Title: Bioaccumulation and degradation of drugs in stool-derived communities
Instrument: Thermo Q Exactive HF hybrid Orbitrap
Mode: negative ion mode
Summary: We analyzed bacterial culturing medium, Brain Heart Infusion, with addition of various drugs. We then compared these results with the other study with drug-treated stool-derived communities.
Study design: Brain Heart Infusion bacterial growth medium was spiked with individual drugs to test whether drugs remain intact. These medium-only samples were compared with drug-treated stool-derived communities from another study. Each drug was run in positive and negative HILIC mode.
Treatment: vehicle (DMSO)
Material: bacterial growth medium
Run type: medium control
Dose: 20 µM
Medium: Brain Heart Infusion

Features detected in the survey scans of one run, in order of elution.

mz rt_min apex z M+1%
315.120 1.08 2.8e5 - -
473.166 1.08 2.3e5 - -
153.066 1.08 2.0e5 - -
239.015 1.08 1.8e5 - -
355.020 1.08 1.7e5 - -
226.085 1.09 4.9e5 - -
259.001 1.09 3.0e5 - -
372.214 1.09 1.2e5 - -
187.941 1.10 3.2e5 - -
64.770 1.10 1.2e5 - -
519.160 1.11 6.5e5 1 34
131.071 1.11 1.7e5 - -
116.994 1.11 1.4e6 - -
148.062 1.11 7.9e5 - -
225.024 1.11 7.8e5 - -
329.191 1.11 4.6e5 - -
325.013 1.11 3.3e5 - -
293.076 1.11 2.1e5 - -
89.029 1.11 1.9e5 - -
428.167 1.11 1.5e5 - -
161.081 1.11 1.5e5 - -
212.104 1.12 6.0e5 - -
176.997 1.12 3.6e5 - -
283.130 1.12 2.3e5 - -
248.078 1.12 2.2e5 - -
111.008 1.12 2.0e5 - -
287.032 1.12 1.3e5 - -
147.029 1.13 1.4e6 - -
487.187 1.13 1.2e6 1 24
168.066 1.13 1.0e6 1 9
228.100 1.13 2.6e5 - -
317.136 1.13 1.7e5 - -
181.071 1.13 1.6e5 - -
369.038 1.13 1.6e5 - -
367.112 1.13 1.5e5 - -
189.076 1.13 1.4e5 - -
352.014 1.13 1.3e5 - -
207.008 1.13 1.3e5 - -
202.108 1.13 7.6e5 - -
225.153 1.13 3.0e5 - -
263.081 1.13 2.3e5 - -
295.053 1.13 2.0e5 - -
167.082 1.13 1.8e5 - -
475.182 1.13 1.7e5 - -
155.082 1.13 1.5e5 - -
161.026 1.13 1.4e5 - -
472.188 1.13 1.4e5 - -
235.003 1.13 1.2e5 - -
455.216 1.14 1.2e6 1 23
238.049 1.14 2.3e5 - -
196.072 1.14 2.0e5 - -
169.061 1.14 1.7e5 - -
101.024 1.15 7.0e5 - -
171.946 1.15 3.0e5 - -
316.065 1.15 2.0e5 - -
279.018 1.15 1.4e5 - -
500.216 1.15 1.4e5 - -
568.299 1.15 1.4e5 - -
197.012 1.15 1.3e5 - -
210.088 1.15 1.3e5 - -
430.183 1.15 1.2e5 - -
174.077 1.15 1.1e6 1 10
138.055 1.15 1.4e5 - -
327.029 1.16 2.8e5 - -
179.038 1.16 2.7e5 - -
126.055 1.16 1.4e5 - -
376.165 1.17 5.4e5 - -
162.838 1.17 1.9e5 - -
227.114 1.17 1.3e5 - -
203.997 1.17 4.6e5 - -
230.067 1.17 3.9e5 - -
258.092 1.17 3.3e5 - -
186.077 1.17 2.0e5 - -
201.051 1.17 1.7e5 - -
350.149 1.17 1.5e5 - -
229.083 1.17 1.3e5 - -
182.093 1.18 3.6e5 - -
256.119 1.18 1.6e5 - -
211.072 1.20 1.3e6 - -
310.097 1.20 3.0e5 1 15
80.916 1.20 2.7e5 - -
273.146 1.20 2.0e5 - -
326.111 1.20 1.7e5 - -
378.161 1.20 1.7e5 - -
364.152 1.20 1.6e5 - -
377.168 1.20 1.4e5 - -
175.061 1.20 5.7e5 - -
292.103 1.20 5.0e5 - -
160.841 1.20 1.9e5 - -
296.125 1.20 1.9e5 - -
157.011 1.20 1.9e5 - -
403.184 1.20 1.9e5 - -
164.035 1.20 1.5e5 - -
389.147 1.20 1.5e5 - -
89.020 1.20 1.3e5 - -
78.918 1.21 7.1e5 - -
335.092 1.21 2.8e5 - -
154.098 1.22 1.2e5 - -
213.124 1.22 7.7e5 1 12
206.013 1.22 1.9e5 - -
454.181 1.22 1.8e5 - -
160.051 1.22 1.3e5 - -
204.041 1.23 1.1e6 1 11
226.120 1.23 4.8e5 - -
239.077 1.23 1.8e5 - -
362.111 1.23 1.4e5 - -
299.115 1.24 1.3e6 1 17
206.789 1.24 3.0e5 - -
502.231 1.24 1.6e5 - -
89.028 1.24 1.4e5 - -
319.945 1.24 1.3e5 - -
345.121 1.25 5.3e5 - -
89.008 1.25 3.7e5 - -
131.034 1.25 2.4e5 - -
317.948 1.25 1.5e5 - -
149.045 1.25 4.7e5 - -
195.051 1.25 2.8e5 - -
354.046 1.25 2.1e5 - -
356.044 1.25 2.0e5 - -
230.969 1.25 1.3e5 - -
228.971 1.25 1.2e5 - -
185.022 1.25 1.2e5 - -
102.055 1.26 1.3e6 - -
320.125 1.26 5.9e5 - -
311.044 1.26 2.4e5 - -
181.038 1.27 1.2e5 - -
527.226 1.27 1.7e5 - -
333.083 1.27 1.6e5 - -
379.041 1.28 5.0e5 1 14
373.173 1.28 3.3e5 - -
309.028 1.28 2.5e5 - -
257.114 1.29 5.2e5 - -
435.188 1.29 3.4e5 1 23
226.986 1.29 3.2e5 - -
309.045 1.29 2.9e5 - -
224.988 1.29 2.9e5 - -
227.044 1.29 2.4e5 - -
276.120 1.29 2.1e5 - -
259.055 1.29 1.7e5 - -
321.070 1.29 1.6e5 - -
287.004 1.29 7.0e5 1 16
183.113 1.29 4.8e5 - -
307.030 1.29 2.4e5 - -
273.109 1.29 2.2e5 - -
140.985 1.29 2.2e5 - -
132.054 1.29 1.7e5 - -
227.166 1.30 2.7e5 - -
251.023 1.30 2.1e5 - -
444.181 1.30 1.4e5 - -
420.114 1.31 1.5e6 - -
422.112 1.31 1.4e6 1 20
250.739 1.31 4.4e5 - -
338.136 1.31 1.6e5 - -
229.976 1.31 1.3e5 - -
450.189 1.31 1.3e5 - -
239.140 1.31 1.3e5 - -
380.146 1.32 4.6e5 - -
358.162 1.32 3.2e5 - -
145.050 1.32 2.0e5 - -
275.981 1.32 1.8e5 - -
261.109 1.32 1.6e5 - -
208.786 1.32 1.4e5 - -
252.737 1.32 3.0e5 - -
182.824 1.32 1.2e5 - -
182.045 1.33 4.9e5 - -
177.040 1.33 4.8e5 - -
250.057 1.33 4.0e5 - -
198.038 1.33 2.0e5 - -
314.172 1.34 5.8e5 - -
294.689 1.34 4.9e5 - -
204.051 1.34 4.8e5 - -
296.686 1.34 4.6e5 - -
329.014 1.34 4.2e5 - -
341.191 1.34 3.8e5 - -
250.091 1.34 3.4e5 - -
197.093 1.34 3.2e5 - -
421.118 1.34 2.8e5 - -
335.110 1.34 2.1e5 - -
248.741 1.34 2.1e5 - -
204.791 1.34 1.9e5 - -
285.708 1.34 1.9e5 - -
297.028 1.34 1.8e5 - -
375.605 1.34 1.7e5 - -
292.691 1.34 1.6e5 - -
329.658 1.34 1.6e5 - -
222.765 1.34 1.5e5 - -
287.705 1.34 1.5e5 - -
298.684 1.34 1.4e5 - -
224.763 1.34 1.3e5 - -
301.769 1.34 1.3e5 3 68
285.976 1.34 5.6e5 - -
394.098 1.34 3.8e5 1 23
331.655 1.34 1.8e5 - -
505.167 1.34 1.7e5 - -
507.165 1.34 1.3e5 - -
283.978 1.35 5.6e5 - -
331.012 1.35 4.7e5 - -
287.013 1.35 1.3e5 - -
219.077 1.36 7.1e5 - -
171.041 1.36 5.9e5 - -
199.108 1.36 3.9e5 - -
240.028 1.36 2.9e5 - -
257.024 1.36 1.2e5 - -
243.099 1.37 1.0e6 - -
100.933 1.37 9.4e5 - -
285.065 1.37 2.6e5 - -
196.061 1.37 1.9e5 - -
287.062 1.37 1.2e5 - -
241.002 1.37 3.8e5 - -
259.102 1.37 2.9e5 - -
281.998 1.37 1.3e5 - -
339.002 1.37 1.3e5 - -
239.004 1.38 4.0e5 - -
202.017 1.38 2.8e5 - -
215.067 1.38 1.5e5 - -
305.014 1.38 1.5e5 - -
292.013 1.38 1.3e5 - -
227.042 1.39 2.4e5 - -
307.012 1.39 2.0e5 - -
383.145 1.39 1.8e5 - -
227.169 1.39 1.6e5 - -
113.008 1.39 1.5e5 - -
475.183 1.39 4.7e5 1 33
477.199 1.39 4.4e5 - -
432.163 1.39 3.2e5 - -
181.098 1.39 3.0e5 - -
489.199 1.39 2.9e5 - -
356.146 1.39 2.7e5 - -
165.066 1.39 2.4e5 - -
511.183 1.39 2.1e5 - -
466.147 1.39 1.2e5 - -
451.184 1.40 1.1e6 - -
425.241 1.40 1.0e6 1 26
453.200 1.40 6.8e5 1 23
293.136 1.40 5.3e5 - -
387.189 1.40 4.7e5 - -
385.173 1.40 4.1e5 - -
114.019 1.40 3.8e5 - -
487.184 1.40 3.7e5 1 33
325.013 1.40 3.6e5 - -
167.001 1.40 3.4e5 - -
273.071 1.40 2.9e5 - -
430.147 1.40 2.6e5 - -
133.042 1.40 2.3e5 - -
406.162 1.40 1.8e5 - -
271.094 1.40 1.4e5 - -
421.173 1.40 1.3e5 - -
361.126 1.40 1.3e5 - -
448.173 1.40 1.3e5 - -
438.200 1.41 1.4e5 - -
156.057 1.41 1.3e5 - -
262.039 1.41 3.4e5 - -
338.109 1.41 2.4e5 - -
274.130 1.41 1.8e5 - -
391.136 1.41 1.5e5 - -
160.080 1.41 1.5e5 - -
242.025 1.41 1.3e5 - -
314.115 1.42 1.2e6 1 26
211.091 1.42 8.1e5 - -
382.162 1.42 5.5e5 1 18
201.088 1.42 4.8e5 - -
156.029 1.42 4.2e5 - -
436.184 1.42 3.5e5 - -
452.187 1.42 3.0e5 - -
142.050 1.42 3.0e5 - -
316.151 1.42 2.6e5 - -
293.076 1.42 2.2e5 - -
226.085 1.42 2.1e5 - -
361.162 1.42 2.0e5 - -
384.178 1.42 2.0e5 - -
227.038 1.42 1.8e5 - -
395.146 1.42 1.6e5 - -
232.932 1.42 1.4e5 - -
188.998 1.42 1.3e5 - -
236.999 1.42 1.2e5 - -
125.046 1.43 7.6e5 - -
144.923 1.43 6.3e5 - -
411.225 1.43 6.1e5 - -
267.109 1.43 4.0e5 - -
270.099 1.43 3.7e5 - -
336.130 1.43 1.9e5 - -
182.057 1.43 1.7e5 - -
248.078 1.43 1.7e5 - -
126.066 1.43 1.7e5 - -
213.088 1.43 1.7e5 - -
260.114 1.43 1.4e5 - -
162.838 1.43 1.4e5 - -
275.094 1.43 1.4e5 - -
270.059 1.43 1.3e5 - -
451.256 1.43 1.2e5 - -
373.011 1.43 1.2e5 - -
427.184 1.43 1.2e5 - -
61.987 1.44 7.1e5 - -
222.974 1.44 4.9e5 - -
388.188 1.44 2.9e5 1 29
225.029 1.44 2.3e5 - -
140.082 1.44 1.4e5 - -
205.009 1.44 1.2e5 - -
257.078 1.44 2.6e5 - -
359.146 1.44 2.6e5 - -
232.975 1.44 2.3e5 - -
157.061 1.44 1.9e5 - -
113.035 1.45 5.6e5 - -
313.141 1.45 2.9e5 - -
246.065 1.45 2.6e5 - -
290.125 1.45 2.6e5 - -
303.083 1.45 2.5e5 - -
216.051 1.45 2.3e5 - -
332.021 1.45 2.1e5 - -
96.008 1.45 2.1e5 - -
287.994 1.45 1.5e5 - -
116.920 1.45 1.4e5 - -
293.055 1.45 1.3e5 - -
273.979 1.45 1.3e5 - -
159.046 1.46 5.0e5 - -
367.162 1.46 3.8e5 - -
408.145 1.46 1.8e5 - -
158.050 1.46 1.7e5 - -
301.997 1.46 1.4e5 - -
344.146 1.46 1.2e5 - -
224.055 1.46 1.2e5 - -
215.973 1.46 3.1e5 - -
311.169 1.46 1.5e5 - -
412.228 1.46 1.5e5 - -
133.057 1.47 3.1e5 - -
133.023 1.48 9.1e5 - -
125.046 1.48 8.7e5 - -
156.031 1.48 4.8e5 - -
298.105 1.48 1.9e5 - -
410.160 1.48 1.7e5 - -
216.087 1.49 1.4e6 1 11
263.071 1.49 1.2e6 1 10
133.079 1.49 8.0e5 - -
246.088 1.49 4.8e5 1 18
156.103 1.49 4.1e5 - -
369.130 1.49 3.2e5 - -
339.123 1.49 2.3e5 - -
259.094 1.49 1.7e5 - -
198.077 1.49 1.5e5 - -
247.044 1.50 2.9e5 - -
176.082 1.50 2.5e5 - -
203.082 1.50 2.0e5 - -
218.026 1.50 1.7e5 - -
182.996 1.51 5.8e5 - -
346.115 1.51 5.4e5 1 15
316.107 1.51 4.5e5 - -
183.041 1.51 1.5e5 - -
380.113 1.51 1.3e5 - -
133.021 1.51 6.4e5 - -
326.050 1.51 5.4e5 - -
248.033 1.51 5.1e5 1 13
258.062 1.51 3.8e5 - -
156.029 1.51 2.4e5 - -
333.083 1.51 2.2e5 - -
245.045 1.51 2.0e5 - -
256.838 1.51 1.8e5 - -
133.077 1.52 6.9e5 - -
454.183 1.52 4.5e5 1 24
248.023 1.52 4.3e5 - -
152.035 1.52 2.5e5 - -
300.073 1.52 2.4e5 - -
275.052 1.52 1.5e5 - -
196.072 1.53 5.2e5 - -
310.120 1.53 4.0e5 1 33
270.066 1.53 3.8e5 - -
209.066 1.53 1.4e5 - -
305.216 1.53 1.3e5 - -
296.042 1.53 1.5e5 - -
86.993 1.53 1.3e5 - -
68.995 1.54 1.3e6 - -
199.061 1.54 2.2e5 - -
179.034 1.54 1.9e5 - -
119.034 1.55 7.6e5 - -
200.056 1.55 3.7e5 - -
224.104 1.55 2.6e5 - -
424.176 1.56 6.1e5 1 23
376.181 1.56 2.9e5 - -
277.184 1.56 2.6e5 - -
291.200 1.56 2.1e5 - -
232.939 1.56 1.8e5 - -
430.220 1.56 1.7e5 - -
398.193 1.56 1.4e5 - -
270.110 1.56 1.3e5 - -
87.023 1.56 1.4e5 - -
189.033 1.57 9.0e5 1 10
133.079 1.57 6.4e5 - -
113.006 1.57 3.2e5 - -
87.022 1.57 1.6e5 - -
214.108 1.58 3.0e5 - -
500.225 1.58 2.7e5 - -
470.160 1.58 2.1e5 - -
264.088 1.58 2.0e5 - -
457.231 1.58 1.7e5 - -
228.033 1.58 1.4e6 1 9
172.061 1.58 9.2e5 1 11
61.987 1.58 6.3e5 - -
321.109 1.58 3.8e5 - -
128.071 1.58 3.5e5 - -
414.188 1.58 3.4e5 - -
88.011 1.58 2.4e5 - -
